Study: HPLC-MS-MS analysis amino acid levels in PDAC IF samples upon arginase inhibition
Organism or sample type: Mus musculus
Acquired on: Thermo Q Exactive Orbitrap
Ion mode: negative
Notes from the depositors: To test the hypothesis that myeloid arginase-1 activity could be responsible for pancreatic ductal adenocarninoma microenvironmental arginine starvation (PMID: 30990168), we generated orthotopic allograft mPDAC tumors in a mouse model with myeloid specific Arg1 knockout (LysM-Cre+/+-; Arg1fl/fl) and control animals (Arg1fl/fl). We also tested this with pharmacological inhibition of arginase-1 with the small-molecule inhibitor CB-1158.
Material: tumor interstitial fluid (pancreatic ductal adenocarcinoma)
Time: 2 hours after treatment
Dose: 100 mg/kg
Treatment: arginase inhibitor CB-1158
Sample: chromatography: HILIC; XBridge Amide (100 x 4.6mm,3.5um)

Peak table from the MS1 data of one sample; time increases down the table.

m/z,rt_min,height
235.171,3.76,1.1e5
430.014,3.78,4.2e5
272.231,3.78,4.1e5
213.186,3.78,3.1e5
431.051,3.78,2.3e5
344.154,3.78,2.3e5
307.228,3.78,1.3e5
421.272,3.78,1.2e5
400.003,3.80,8.6e5
317.213,3.80,5.1e5
339.145,3.80,4.5e5
211.170,3.80,2.0e5
128.053,3.80,1.5e5
253.181,3.80,1.3e5
449.363,3.80,1.1e5
447.349,3.80,9.7e4
99.045,3.80,7.8e4
113.061,3.80,6.2e4
221.155,3.83,6.6e5
305.161,3.83,6.2e5
405.229,3.83,2.0e5
331.205,3.83,1.6e5
245.140,3.83,1.1e5
249.149,3.83,1.1e5
158.912,3.83,1.0e5
219.106,3.83,5.2e4
177.165,3.85,1.8e5
249.033,3.85,1.1e5
473.364,3.85,9.7e4
209.155,3.88,1.1e5
60.020,3.88,6.4e4
239.997,3.93,6.8e5
376.997,3.93,5.0e5
378.994,3.93,1.8e5
303.173,3.93,1.2e5
455.013,3.93,1.2e5
185.155,3.93,1.2e5
167.878,3.93,1.0e5
445.332,3.93,9.7e4
257.213,3.93,9.4e4
169.878,3.93,8.3e4
305.189,3.93,6.5e4
173.987,3.93,5.5e4
219.139,3.93,5.4e4
329.189,3.93,4.7e4
299.150,3.93,4.1e4
417.642,3.93,3.5e4
326.111,3.93,2.8e4
123.045,3.95,6.5e5
116.907,3.95,3.3e5
118.904,3.95,2.8e5
281.212,3.95,2.1e5
417.156,3.95,2.0e5
68.996,3.95,1.9e5
359.223,3.95,1.9e5
335.223,3.95,1.8e5
291.145,3.95,1.0e5
383.177,3.95,1.0e5
453.132,3.95,9.9e4
255.197,3.95,8.7e4
281.116,3.95,7.7e4
477.177,3.95,7.4e4
207.139,3.95,4.2e4
417.025,3.95,3.5e4
160.897,3.98,2.2e5
315.173,3.98,1.9e5
379.215,3.98,8.8e4
164.891,3.98,6.6e4
175.149,3.98,6.3e4
127.015,3.98,4.8e4
447.135,4.00,6.3e5
361.239,4.00,2.9e5
257.176,4.00,1.3e5
361.200,4.00,7.5e4
155.874,4.03,3.4e5
157.872,4.03,1.9e5
339.158,4.03,1.7e5
178.881,4.03,1.4e5
468.932,4.03,1.2e5
323.184,4.03,1.2e5
222.023,4.03,9.4e4
120.901,4.03,9.2e4
377.175,4.03,8.9e4
217.017,4.03,7.8e4
156.998,4.03,7.2e4
365.268,4.03,6.7e4
313.120,4.03,6.6e4
253.051,4.03,6.6e4
347.200,4.03,6.1e4
60.020,4.03,6.0e4
218.997,4.03,6.0e4
417.634,4.03,4.8e4
157.901,4.03,4.7e4
336.226,4.03,4.5e4
127.077,4.03,4.1e4
121.039,4.03,3.9e4
193.124,4.05,8.5e5
293.176,4.05,4.9e5
265.181,4.05,4.5e5
163.113,4.05,3.9e5
146.908,4.05,3.6e5
360.715,4.05,3.4e5
277.158,4.05,3.3e5
362.715,4.05,3.3e5
337.143,4.05,3.2e5
279.124,4.05,3.0e5
183.139,4.05,2.8e5
162.894,4.05,2.4e5
321.168,4.05,2.3e5
209.118,4.05,2.1e5
479.338,4.05,2.1e5
149.134,4.05,2.1e5
148.907,4.05,1.8e5
481.354,4.05,1.4e5
269.139,4.05,1.4e5
283.109,4.05,1.3e5
449.152,4.05,1.0e5
263.165,4.05,9.6e4
122.000,4.05,8.2e4
126.900,4.05,7.8e4
165.129,4.05,7.4e4
355.140,4.05,5.1e4
417.092,4.05,4.3e4
275.142,4.07,7.6e5
429.301,4.07,1.6e5
377.200,4.07,1.3e5
225.008,4.07,1.1e5
315.197,4.07,1.0e5
255.088,4.07,9.4e4
229.181,4.07,8.9e4
489.323,4.07,7.6e4
118.041,4.07,7.4e4
391.286,4.07,7.0e4
195.066,4.07,6.6e4
185.028,4.07,5.8e4
375.218,4.07,5.0e4
443.317,4.07,3.7e4
248.080,4.10,7.0e5
157.087,4.10,5.4e5
313.239,4.10,4.8e5
155.108,4.10,3.3e5
227.166,4.10,2.3e5
147.118,4.10,1.4e5
114.936,4.10,1.3e5
349.216,4.10,8.7e4
251.142,4.10,8.2e4
309.208,4.10,8.1e4
497.168,4.10,8.1e4
266.079,4.10,5.9e4
244.138,4.10,5.6e4
301.051,4.10,4.3e4
149.024,4.10,3.8e4
123.902,4.12,7.2e5
211.134,4.12,6.3e5
163.040,4.12,3.6e5
311.223,4.12,3.4e5
167.108,4.12,3.1e5
125.900,4.12,2.3e5
333.208,4.12,2.2e5
383.244,4.12,1.8e5
483.177,4.12,1.5e5
353.234,4.12,1.5e5
359.191,4.12,1.3e5
249.126,4.12,1.3e5
183.103,4.12,1.3e5
241.072,4.12,1.2e5
389.192,4.12,1.2e5
476.278,4.12,1.0e5
173.118,4.12,9.7e4
251.129,4.12,9.7e4
199.134,4.12,9.1e4
285.207,4.12,8.8e4
127.897,4.12,8.6e4
283.192,4.12,8.3e4
179.012,4.12,8.0e4
281.176,4.12,8.0e4
379.249,4.12,8.0e4
163.077,4.12,7.8e4
287.223,4.12,7.4e4
311.127,4.12,7.4e4
221.082,4.12,7.3e4
167.020,4.12,6.7e4
121.102,4.12,6.6e4
225.150,4.12,6.5e4
179.072,4.12,6.5e4
226.145,4.12,5.8e4
227.129,4.12,5.3e4
255.160,4.12,4.9e4
199.098,4.12,3.9e4
365.247,4.14,7.0e5
253.145,4.14,5.3e5
297.135,4.14,3.5e5
357.156,4.14,3.4e5
465.167,4.14,3.4e5
436.284,4.14,3.3e5
143.108,4.14,2.5e5
480.310,4.14,1.6e5
449.174,4.14,1.4e5
464.315,4.14,1.4e5
171.012,4.14,1.2e5
235.974,4.14,1.2e5
201.150,4.14,1.0e5
143.072,4.14,1.0e5
452.279,4.14,1.0e5
156.998,4.14,9.8e4
462.299,4.14,9.5e4
141.011,4.14,8.4e4
138.094,4.14,8.4e4
141.022,4.14,7.8e4
467.203,4.14,7.7e4
478.294,4.14,7.7e4
369.229,4.14,7.1e4
295.153,4.14,6.4e4
407.257,4.14,6.3e4
199.007,4.14,6.2e4
228.160,4.14,5.9e4
171.066,4.14,5.7e4
169.087,4.14,4.9e4
115.059,4.14,4.3e4
283.248,4.14,4.2e4
333.111,4.17,7.0e5
220.996,4.17,8.8e4
487.364,4.17,5.0e4
201.026,4.19,5.7e5
173.004,4.19,3.6e5
234.976,4.19,1.5e5
267.090,4.19,9.2e4
203.997,4.19,7.0e4
196.994,4.19,4.2e4
89.056,4.19,3.2e4
119.017,4.22,6.9e5
179.038,4.22,5.8e5
192.959,4.22,2.3e5
172.958,4.22,1.3e5
175.001,4.22,1.3e5
250.982,4.22,1.0e5
197.049,4.22,9.3e4
194.956,4.22,8.4e4
159.066,4.22,7.5e4
236.971,4.22,5.4e4
374.992,4.22,5.3e4
92.048,4.22,5.0e4
252.010,4.22,4.2e4
120.017,4.22,4.2e4
174.987,4.22,3.9e4
252.979,4.22,3.6e4
151.040,4.24,3.5e5
314.980,4.24,1.9e5
299.006,4.24,1.6e5
223.020,4.24,1.5e5
142.975,4.24,1.1e5
210.932,4.24,1.1e5
173.995,4.24,6.1e4
174.099,4.24,6.0e4
117.056,4.24,3.9e4
320.997,4.24,3.6e4
140.972,4.24,3.0e4
141.079,4.24,2.7e4
208.935,4.26,2.4e5
141.023,4.26,8.6e4
404.016,4.26,4.7e4
168.914,4.26,3.9e4
128.053,4.26,3.5e4
290.936,4.26,3.5e4
126.031,4.26,3.2e4
253.051,4.26,2.7e4
82.954,4.29,2.1e5
189.990,4.29,4.9e4
171.028,4.29,4.7e4
190.982,4.29,3.9e4
114.056,4.31,6.6e5
149.001,4.31,1.8e5
148.907,4.31,1.5e5
126.910,4.31,8.5e4
141.011,4.31,7.7e4
129.060,4.31,6.8e4
84.952,4.31,6.5e4
219.007,4.31,5.2e4
293.004,4.31,5.1e4
241.012,4.31,4.0e4
204.981,4.31,4.0e4
121.039,4.31,3.6e4
141.024,4.31,3.5e4
126.866,4.31,3.4e4
412.958,4.31,3.2e4
183.049,4.31,3.0e4
126.853,4.31,3.0e4
140.955,4.31,2.8e4
164.891,4.31,2.7e4
119.039,4.31,2.4e4
156.919,4.31,2.2e4
146.908,4.34,3.2e5
306.924,4.34,2.7e5
362.715,4.34,2.5e5
309.075,4.34,1.0e5
237.995,4.34,9.5e4
129.051,4.34,6.1e4
129.052,4.34,5.8e4
120.901,4.34,3.8e4
279.124,4.34,3.0e4
156.984,4.36,6.1e4
89.047,4.36,3.9e4
182.046,4.38,3.8e5
360.715,4.38,3.1e5
238.994,4.38,1.4e5
202.988,4.38,7.2e4
169.018,4.38,4.8e4
219.978,4.38,4.7e4
139.051,4.38,4.4e4
287.045,4.38,3.3e4
135.076,4.38,3.1e4
120.032,4.38,3.0e4
267.233,4.38,2.7e4
109.029,4.38,2.6e4
61.990,4.38,2.4e4
242.007,4.41,1.8e5
125.900,4.41,9.5e4
156.985,4.41,6.5e4
187.002,4.41,3.2e4
180.088,4.41,3.1e4
352.945,4.41,3.0e4
130.944,4.43,1.5e5
126.901,4.43,7.6e4
115.921,4.43,4.6e4
286.912,4.43,3.2e4
148.062,4.43,2.8e4
100.934,4.46,6.3e4
181.035,4.46,2.0e4
180.879,4.48,8.6e4
119.032,4.48,2.6e4
178.881,4.50,2.0e5
160.040,4.50,1.8e5
157.872,4.50,1.6e5
190.949,4.50,8.6e4
181.051,4.50,7.4e4
214.033,4.50,5.6e4
156.986,4.50,5.3e4
249.007,4.50,4.5e4
138.056,4.50,4.2e4
420.297,4.50,4.1e4
157.901,4.50,3.2e4
266.078,4.50,2.9e4
343.286,4.50,2.8e4
155.874,4.53,2.7e5
202.051,4.53,2.3e5
211.059,4.53,2.1e5
227.033,4.53,2.0e5
247.810,4.53,1.3e5
188.952,4.53,1.3e5
249.808,4.53,6.3e4
414.214,4.53,3.8e4
159.869,4.53,3.6e4
153.056,4.53,3.5e4
171.078,4.53,3.3e4
119.039,4.53,2.8e4
157.044,4.53,2.7e4
120.020,4.55,2.1e4
417.285,4.58,2.7e4
359.190,4.58,2.5e4
141.012,4.60,6.5e4
235.954,4.60,6.3e4
209.082,4.60,3.8e4
140.035,4.60,2.7e4
231.992,4.63,1.4e5
60.020,4.63,4.9e4
211.883,4.63,2.7e4
238.987,4.65,3.1e4
126.866,4.65,2.8e4
334.914,4.65,2.0e4
111.961,4.67,3.8e4
180.088,4.67,2.4e4
226.801,4.70,1.8e5
191.858,4.70,2.2e4
259.813,4.72,1.7e5
261.813,4.72,1.7e5
175.025,4.72,7.5e4
228.799,4.72,4.2e4
61.990,4.72,3.4e4
228.205,4.72,2.7e4
104.035,4.72,2.7e4
129.020,4.75,8.5e5
287.002,4.75,5.5e4
193.087,4.75,3.7e4
226.830,4.75,3.3e4
160.842,4.75,1.9e4
224.804,4.77,2.8e5
316.739,4.77,2.4e5
318.737,4.77,1.2e5
215.838,4.77,6.2e4
130.992,4.77,6.2e4
225.927,4.77,4.0e4
157.006,4.77,2.7e4
145.087,4.77,2.6e4
465.166,4.80,1.1e5
369.229,4.80,4.2e4
465.286,4.80,4.0e4
163.840,4.80,3.9e4
242.176,4.80,3.7e4
230.007,4.80,3.4e4
217.836,4.80,3.4e4
